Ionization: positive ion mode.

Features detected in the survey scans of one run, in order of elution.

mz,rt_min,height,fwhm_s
156.077,0.35,8.2e3,1
169.059,0.35,7.1e3,1
289.943,0.35,6.1e3,2
164.031,0.35,6.0e3,1
151.048,0.35,5.2e3,2
353.053,0.35,4.8e3,1
110.071,0.35,4.3e3,1
311.022,0.35,3.9e3,1
287.943,0.35,3.8e3,2
180.904,0.35,3.4e3,4
273.965,0.35,2.6e3,1
405.028,0.35,2.6e3,2
171.984,0.35,2.5e3,2
170.988,0.35,2.1e3,2
388.029,0.36,9.3e3,2
152.033,0.36,8.4e3,2
298.993,0.36,5.5e3,2
229.982,0.36,4.9e3,2
452.001,0.36,4.7e3,1
333.966,0.36,4.5e3,2
265.023,0.36,4.0e3,3
430.018,0.36,3.7e3,2
432.048,0.36,3.6e3,2
320.978,0.36,3.3e3,2
159.078,0.36,3.0e3,1
243.031,0.36,2.0e3,2
174.014,0.36,1.8e3,2
349.937,0.36,1.8e3,2
356.949,0.36,1.7e3,3
257.007,0.36,1.0e4,2
84.044,0.36,5.9e3,2
410.070,0.36,4.9e3,1
382.077,0.36,4.5e3,2
221.187,0.36,4.1e3,1
235.021,0.36,3.7e3,2
102.055,0.36,3.3e3,1
426.037,0.36,2.8e3,2
459.072,0.36,2.8e3,2
360.028,0.36,2.7e3,2
512.107,0.36,2.7e3,2
144.988,0.36,2.0e3,2
314.963,0.36,1.9e3,2
274.995,0.36,1.8e3,3
327.953,0.36,1.6e3,1
324.048,0.37,6.0e3,2
423.067,0.37,2.7e3,2
485.068,0.37,1.8e3,2
453.054,0.37,1.8e3,2
431.074,0.37,1.7e3,2
292.200,0.37,1.6e3,1
142.949,0.37,1.6e3,3
140.068,0.37,7.4e3,2
129.065,0.37,6.3e3,2
647.117,0.37,5.5e3,2
281.020,0.37,4.5e3,4
156.044,0.37,3.0e3,1
427.078,0.37,2.1e3,3
97.029,0.37,1.8e3,2
745.201,0.37,1.7e3,2
585.121,0.38,9.5e3,2
136.048,0.38,6.2e3,1
279.096,0.38,5.8e3,4
332.099,0.38,4.3e3,2
171.151,0.38,3.8e3,2
579.105,0.38,3.8e3,2
154.059,0.38,2.7e3,2
730.249,0.38,2.4e3,3
138.054,0.38,2.4e3,2
199.189,0.38,2.3e3,3
641.105,0.38,2.2e3,2
244.082,0.38,2.1e3,3
354.975,0.38,2.1e3,2
637.061,0.38,1.5e3,2
568.190,0.38,7.3e3,2
747.176,0.38,6.4e3,2
102.092,0.38,4.0e3,1
274.093,0.38,3.2e3,3
809.173,0.38,2.9e3,2
177.007,0.38,2.6e3,2
369.253,0.38,2.5e3,2
428.178,0.38,2.3e3,2
407.115,0.38,2.2e3,3
589.132,0.38,2.1e3,3
803.156,0.38,1.9e3,2
406.136,0.38,1.7e3,2
851.271,0.39,1.0e4,2
187.058,0.39,5.7e3,2
353.095,0.39,5.5e3,6
450.160,0.39,5.3e3,2
272.068,0.39,3.6e3,6
741.159,0.39,3.5e3,2
230.097,0.39,3.5e3,2
275.172,0.39,1.9e3,1
200.025,0.39,1.6e3,2
467.140,0.39,1.6e3,3
362.015,0.39,1.5e3,2
176.130,0.40,9.9e3,2
346.042,0.40,7.5e3,2
182.060,0.40,6.2e3,2
153.103,0.40,5.9e3,2
112.050,0.40,4.8e3,1
267.059,0.40,2.0e3,2
923.293,0.40,1.8e3,2
596.178,0.40,1.7e3,2
348.071,0.40,1.7e3,2
314.090,0.40,1.6e3,1
192.160,0.40,9.9e3,2
368.022,0.40,1.6e3,3
186.112,0.41,3.7e3,3
172.135,0.41,3.3e3,2
199.191,0.41,2.9e3,9
223.965,0.41,2.0e3,3
207.985,0.41,1.9e3,7
136.932,0.41,5.7e3,9
115.958,0.41,3.7e3,3
193.931,0.41,3.0e3,7
174.954,0.41,2.7e3,6
159.015,0.41,1.9e3,5
124.086,0.41,1.7e3,3
359.246,0.41,1.6e3,7
172.957,0.42,6.4e3,6
131.930,0.42,4.4e3,6
156.985,0.42,2.3e3,5
204.998,0.42,5.9e3,5
265.023,0.42,3.9e3,5
202.040,0.42,3.3e3,3
245.917,0.42,2.9e3,7
218.154,0.43,8.1e3,7
112.007,0.43,2.6e3,7
161.983,0.43,1.9e3,3
229.152,0.44,4.6e3,6
265.026,0.44,3.6e3,3
220.169,0.44,2.1e3,3
233.915,0.44,1.6e3,8
169.038,0.44,1.0e4,4
298.045,0.45,3.7e3,4
178.107,0.45,3.4e3,7
167.550,0.45,1.7e3,7
339.071,0.45,1.6e3,8
252.988,0.45,2.9e3,5
216.089,0.45,2.5e3,10
169.979,0.45,2.4e3,5
195.969,0.46,8.7e3,9
182.057,0.46,2.9e3,5
266.888,0.46,1.9e3,4
229.155,0.47,3.3e3,3
220.166,0.47,2.0e3,3
112.979,0.47,3.7e3,7
232.013,0.48,3.2e3,4
263.928,0.48,3.4e3,6
302.934,0.48,1.8e3,5
144.998,0.49,3.4e3,3
111.010,0.49,2.1e3,8
274.961,0.49,1.8e3,4
157.029,0.49,1.5e3,22
255.003,0.50,3.2e3,3
261.057,0.50,2.6e3,2
171.993,0.50,2.4e3,5
232.927,0.51,3.0e3,3
357.080,0.51,2.4e3,6
184.004,0.51,2.0e3,1
338.952,0.51,1.9e3,5
307.914,0.51,1.9e3,6
239.966,0.51,1.8e3,3
272.936,0.51,1.8e3,5
123.040,0.51,6.1e3,8
255.945,0.51,5.4e3,7
220.026,0.51,4.6e3,3
289.930,0.51,2.9e3,4
282.907,0.51,2.0e3,3
325.924,0.51,1.9e3,6
147.990,0.51,1.9e3,4
145.001,0.52,3.8e3,5
146.029,0.52,3.1e3,6
77.038,0.52,9.6e3,2
100.113,0.52,6.0e3,2
151.036,0.52,5.0e3,8
291.969,0.52,2.8e3,3
132.903,0.52,2.5e3,8
160.132,0.53,6.9e3,2
182.986,0.53,3.1e3,8
200.997,0.53,2.4e3,5
173.930,0.53,1.6e3,8
188.129,0.53,1.6e3,2
136.060,0.53,4.9e3,2
317.981,0.53,3.8e3,1
269.072,0.54,3.6e3,1
280.095,0.54,2.2e3,3
112.050,0.54,9.1e3,2
186.112,0.54,8.0e3,2
515.145,0.54,6.2e3,2
267.056,0.54,6.1e3,2
596.171,0.54,5.1e3,2
346.038,0.54,4.8e3,2
368.988,0.54,3.6e3,2
130.086,0.54,3.3e3,1
216.086,0.54,2.5e3,3
421.044,0.54,2.0e3,2
324.057,0.55,5.0e3,3
192.159,0.55,5.0e3,2
